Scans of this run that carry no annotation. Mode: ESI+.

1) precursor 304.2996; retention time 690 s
ABUNDANT, > 50 %	304.300
LESS ABUNDANT, 10–50 %	80.050

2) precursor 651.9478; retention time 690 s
ABUNDANT, > 50 %	337.104
LESS ABUNDANT, 10–50 %	651.945	226.952	338.107
LOW ABUNDANCE, ≤ 10 %	158.964	243.942	90.977	266.280	265.963	242.926	339.108	637.204	649.628	637.437

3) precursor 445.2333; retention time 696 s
ABUNDANT, > 50 %	443.335
LESS ABUNDANT, 10–50 %	445.232	107.967	158.965	179.068	90.977	389.166
LOW ABUNDANCE, ≤ 10 %	259.035	315.092	175.034

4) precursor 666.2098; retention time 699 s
ABUNDANT, > 50 %	226.951	666.206
LESS ABUNDANT, 10–50 %	158.964	663.463	282.279	664.468
LOW ABUNDANCE, ≤ 10 %	90.977	651.945	664.594	265.965	651.611	264.270	256.964	362.927	129.990

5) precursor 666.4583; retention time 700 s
ABUNDANT, > 50 %	226.952	666.458	158.965
LESS ABUNDANT, 10–50 %	663.465	282.278	90.977	664.468	129.989	651.690
LOW ABUNDANCE, ≤ 10 %	430.918	664.596	651.457	651.950	652.199

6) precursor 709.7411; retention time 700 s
ABUNDANT, > 50 %	709.740	365.135
LESS ABUNDANT, 10–50 %	226.951	707.491	695.473	366.136	695.229	695.670
LOW ABUNDANCE, ≤ 10 %	695.743	706.724	129.989	695.973	158.965	696.225	706.246	707.270	265.965	707.425	706.970	707.630

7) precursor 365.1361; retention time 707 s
ABUNDANT, > 50 %	365.136	90.977	158.964
LESS ABUNDANT, 10–50 %	226.951
LOW ABUNDANCE, ≤ 10 %	243.114

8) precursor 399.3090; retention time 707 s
ABUNDANT, > 50 %	399.309
LESS ABUNDANT, 10–50 %	129.988
LOW ABUNDANCE, ≤ 10 %	90.976	265.967	158.964

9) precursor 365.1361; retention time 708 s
ABUNDANT, > 50 %	365.137	90.977	158.965
LESS ABUNDANT, 10–50 %	226.951
LOW ABUNDANCE, ≤ 10 %	243.098	161.017

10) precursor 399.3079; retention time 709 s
ABUNDANT, > 50 %	399.308
LESS ABUNDANT, 10–50 %	129.988
LOW ABUNDANCE, ≤ 10 %	90.978	265.960

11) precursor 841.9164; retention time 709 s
ABUNDANT, > 50 %	841.918	226.952
LESS ABUNDANT, 10–50 %	362.925	430.915
LOW ABUNDANCE, ≤ 10 %	158.964	294.940	265.963	498.902	822.568	566.888	227.954	822.902	827.064	826.817	805.292	431.918	496.328	827.302	805.051	838.334	815.549	838.589	805.554	838.078	824.555	634.881	812.333	438.298

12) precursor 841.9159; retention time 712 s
ABUNDANT, > 50 %	841.917	226.952
LESS ABUNDANT, 10–50 %	362.927	430.912
LOW ABUNDANCE, ≤ 10 %	158.965	294.940	498.901	265.963	431.914	822.576	826.814	804.555	805.051	815.349	804.796	363.924	827.074	822.916	798.346	227.953	364.935	566.882	839.570	805.317	838.071	830.329	243.939	830.821

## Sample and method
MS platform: impact
Study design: Fecal metabolomics of children and adolescents with type 1 diabetes compared with healthy controls. Stool extracts were analysed by untargeted LC-MS/MS, with solvent, resuspension and no-injection blanks and standard mixes as controls.
Run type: blank
Method: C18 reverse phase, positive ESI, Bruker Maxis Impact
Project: SEED Grants - - Fecal
Tags: GNPS, SEED Grants, Metabolomics, Fecal
